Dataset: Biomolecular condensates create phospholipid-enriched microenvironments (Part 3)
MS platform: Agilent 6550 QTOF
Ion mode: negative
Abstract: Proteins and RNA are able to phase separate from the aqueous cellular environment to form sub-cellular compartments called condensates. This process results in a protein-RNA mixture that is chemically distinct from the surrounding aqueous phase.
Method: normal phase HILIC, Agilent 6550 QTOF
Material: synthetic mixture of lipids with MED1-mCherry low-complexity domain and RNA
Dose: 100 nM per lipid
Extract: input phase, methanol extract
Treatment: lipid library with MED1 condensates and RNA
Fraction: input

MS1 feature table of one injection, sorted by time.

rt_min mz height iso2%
8.87 495.019 7.2e3 -
8.88 61.988 3.4e4 -
8.88 324.026 1.3e4 -
8.88 154.015 9.8e3 -
8.88 225.147 9.5e3 -
8.88 491.012 9.0e3 -
8.88 401.019 8.3e3 -
8.88 400.017 8.1e3 -
8.88 412.834 7.9e3 -
8.90 88.040 3.8e4 -
8.90 156.030 2.9e4 -
8.90 161.045 2.3e4 -
8.90 301.031 2.2e4 -
8.90 272.011 1.4e4 -
8.90 311.295 1.2e4 -
8.90 337.034 1.2e4 -
8.90 204.062 1.1e4 -
8.90 236.004 1.0e4 -
8.90 383.974 8.9e3 -
8.90 269.001 8.7e3 -
8.90 339.010 8.3e3 -
8.90 427.006 7.8e3 -
8.90 408.869 7.6e3 -
8.90 199.014 7.6e3 -
8.92 305.999 2.1e4 -
8.92 250.146 1.3e4 -
8.92 187.096 1.3e4 -
8.92 320.014 9.3e3 -
8.92 273.015 8.7e3 -
8.92 367.213 8.7e3 -
8.92 201.113 8.3e3 -
8.92 429.017 7.9e3 -
8.92 169.061 7.7e3 -
8.93 156.004 2.5e4 -
8.93 173.046 2.2e4 -
8.93 330.892 2.2e4 -
8.93 434.862 1.8e4 -
8.93 302.999 1.6e4 -
8.93 321.002 1.2e4 -
8.93 61.018 1.1e4 -
8.93 333.024 1.0e4 -
8.93 269.212 9.6e3 -
8.93 489.020 8.9e3 -
8.93 402.013 8.6e3 -
8.93 314.067 8.2e3 -
8.93 265.010 7.9e3 -
8.93 457.014 7.8e3 -
8.93 197.021 7.8e3 -
8.93 481.017 7.6e3 -
8.93 287.006 7.6e3 -
8.95 294.982 1.3e4 -
8.95 431.013 1.0e4 -
8.95 250.011 9.5e3 -
8.95 282.027 8.0e3 -
8.95 372.018 7.8e3 -
8.95 634.059 7.4e3 -
8.95 477.009 6.8e3 -
8.97 367.012 2.2e4 -
8.97 370.014 1.1e4 -
8.97 285.996 8.7e3 -
8.97 171.911 8.6e3 -
8.97 730.988 8.4e3 -
8.97 196.029 7.9e3 -
8.97 295.889 7.8e3 -
8.97 242.112 7.3e3 -
8.97 452.876 7.1e3 -
8.98 171.101 2.2e4 -
8.98 376.983 2.2e4 -
8.98 550.941 1.9e4 -
8.98 371.003 1.6e4 -
8.98 616.057 1.4e4 -
8.98 210.006 1.4e4 -
8.98 552.943 1.3e4 -
8.98 177.994 1.2e4 -
8.98 497.156 9.0e3 -
8.98 170.013 9.0e3 -
8.98 275.005 8.4e3 -
8.98 728.993 8.0e3 -
8.98 531.017 7.6e3 -
8.98 366.019 7.5e3 -
8.98 314.011 7.1e3 -
8.98 215.128 7.1e3 -
8.98 549.018 6.8e3 -
9.00 374.982 3.7e4 -
9.00 548.944 2.6e4 -
9.00 176.996 2.3e4 -
9.00 260.957 1.4e4 -
9.00 271.926 1.3e4 -
9.00 372.867 1.3e4 -
9.00 238.982 1.2e4 -
9.00 707.010 9.8e3 -
9.00 241.006 9.1e3 -
9.00 395.244 9.1e3 -
9.00 205.015 7.9e3 -
9.00 245.039 7.8e3 -
9.00 416.023 7.5e3 -
9.00 237.002 7.4e3 -
9.00 523.013 7.2e3 -
9.00 239.027 6.8e3 -
9.02 175.995 2.6e4 -
